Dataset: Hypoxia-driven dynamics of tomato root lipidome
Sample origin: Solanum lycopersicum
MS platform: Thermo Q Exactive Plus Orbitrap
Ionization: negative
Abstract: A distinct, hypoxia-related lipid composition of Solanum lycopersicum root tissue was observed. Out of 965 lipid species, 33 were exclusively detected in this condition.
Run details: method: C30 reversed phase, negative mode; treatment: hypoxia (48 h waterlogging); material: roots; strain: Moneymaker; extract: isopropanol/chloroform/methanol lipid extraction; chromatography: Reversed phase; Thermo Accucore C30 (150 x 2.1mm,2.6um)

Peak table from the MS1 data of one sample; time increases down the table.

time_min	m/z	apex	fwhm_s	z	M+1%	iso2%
32.60	101.9226	7.8e4	28	-	-	-
32.60	145.9256	7.4e4	134	-	-	-
32.60	160.9900	7.3e4	128	-	-	-
32.60	160.8915	7.3e4	20	-	-	-
32.60	158.9676	7.1e4	26	-	-	-
32.60	272.9683	6.2e4	40	-	-	-
32.60	340.9402	5.9e4	49	-	-	-
32.65	113.0222	1.8e5	16	-	-	-
32.75	134.9205	6.9e4	16	-	-	-
32.77	160.8915	7.2e4	9	-	-	-
32.82	112.9802	2.1e5	20	-	-	-
32.91	112.9458	2.2e5	15	-	-	-
32.91	122.0233	7.8e4	877	-	-	-
32.91	127.0387	7.0e4	431	-	-	-
32.99	113.0218	1.3e5	8	-	-	-
32.99	212.8450	6.1e4	26	-	-	-
33.04	112.9443	1.6e5	11	-	-	-
33.04	102.9304	6.2e4	57	-	-	-
33.07	112.9802	2.2e5	24	-	-	-
33.09	113.0230	2.4e5	20	-	-	-
33.11	113.9248	2.6e5	15	-	-	-
33.13	134.9204	6.3e4	7	-	-	-
33.28	112.9804	2.6e5	31	-	-	-
33.28	113.0233	2.5e5	8	-	-	-
33.29	103.0386	2.1e5	269	-	-	-
33.29	138.0184	2.1e5	208	-	-	-
33.29	158.9677	6.2e4	52	-	-	-
33.32	113.0220	1.5e5	5	-	-	-
33.38	368.9614	6.6e4	206	-	-	-
33.51	112.9445	1.8e5	8	-	-	-
33.59	112.9802	2.3e5	23	-	-	-
33.79	112.9452	2.3e5	27	-	-	-
33.79	160.8915	8.7e4	69	-	-	-
33.82	118.9228	3.8e5	52	-	-	-
33.84	134.9205	6.2e4	13	-	-	-
33.87	112.9800	2.4e5	12	-	-	-
33.87	112.9891	1.9e5	10	-	-	-
33.89	113.9248	2.5e5	101	-	-	-
33.94	112.9804	2.2e5	17	-	-	-
33.99	112.9804	2.3e5	23	-	-	-
